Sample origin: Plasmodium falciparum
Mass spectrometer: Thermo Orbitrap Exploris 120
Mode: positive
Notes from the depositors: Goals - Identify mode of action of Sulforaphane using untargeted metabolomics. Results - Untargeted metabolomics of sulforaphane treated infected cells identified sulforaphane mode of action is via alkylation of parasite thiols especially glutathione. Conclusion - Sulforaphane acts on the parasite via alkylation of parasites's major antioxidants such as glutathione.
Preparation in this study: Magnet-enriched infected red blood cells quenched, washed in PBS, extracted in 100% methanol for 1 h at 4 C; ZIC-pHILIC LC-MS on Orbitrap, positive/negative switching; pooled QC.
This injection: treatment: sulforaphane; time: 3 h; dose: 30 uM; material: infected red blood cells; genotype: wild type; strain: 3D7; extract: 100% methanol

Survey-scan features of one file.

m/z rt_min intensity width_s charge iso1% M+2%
632.494 18.12 1.2e6 9 - - -
202.217 18.12 1.2e6 31 - - -
652.412 18.12 1.1e6 13 - - -
662.718 18.12 9.5e5 9 - - -
649.411 18.12 8.8e5 10 - - -
636.585 18.12 8.4e5 8 - - -
664.694 18.12 7.4e5 8 - - -
685.655 18.12 5.1e5 15 - - -
169.879 18.12 4.9e5 15 - - -
77.505 18.12 4.8e5 20 - - -
207.124 18.12 4.5e5 22 - - -
658.616 18.14 2.3e6 6 - - -
667.624 18.14 1.9e6 8 - - -
649.810 18.14 1.8e6 12 - - -
649.911 18.14 1.3e6 10 - - -
658.717 18.14 1.3e6 14 - - -
648.410 18.14 1.2e6 5 - - -
645.408 18.14 1.2e6 5 - - -
680.729 18.14 1.2e6 11 - - -
632.000 18.14 1.1e6 11 - - -
636.704 18.14 1.0e6 5 - - -
653.913 18.14 8.5e5 6 - - -
729.681 18.14 8.4e5 7 - - -
650.011 18.14 7.8e5 7 - - -
791.563 18.14 7.4e5 27 - - -
457.355 18.14 7.2e5 18 - - -
661.495 18.14 6.5e5 4 - - -
732.554 18.14 4.6e5 37 - - -
636.503 18.15 2.7e6 6 - - -
679.462 18.15 2.4e6 8 1 47 -
680.476 18.15 2.3e6 20 - - -
640.806 18.15 1.9e6 6 - - -
664.329 18.15 1.0e6 8 - - -
684.933 18.15 9.5e5 9 - - -
711.449 18.15 7.9e5 13 - - -
690.546 18.15 6.6e5 12 - - -
410.327 18.15 6.4e5 12 - - -
813.547 18.15 5.7e5 27 - - -
228.173 18.17 1.7e6 37 - - -
698.240 18.17 1.7e6 12 - - -
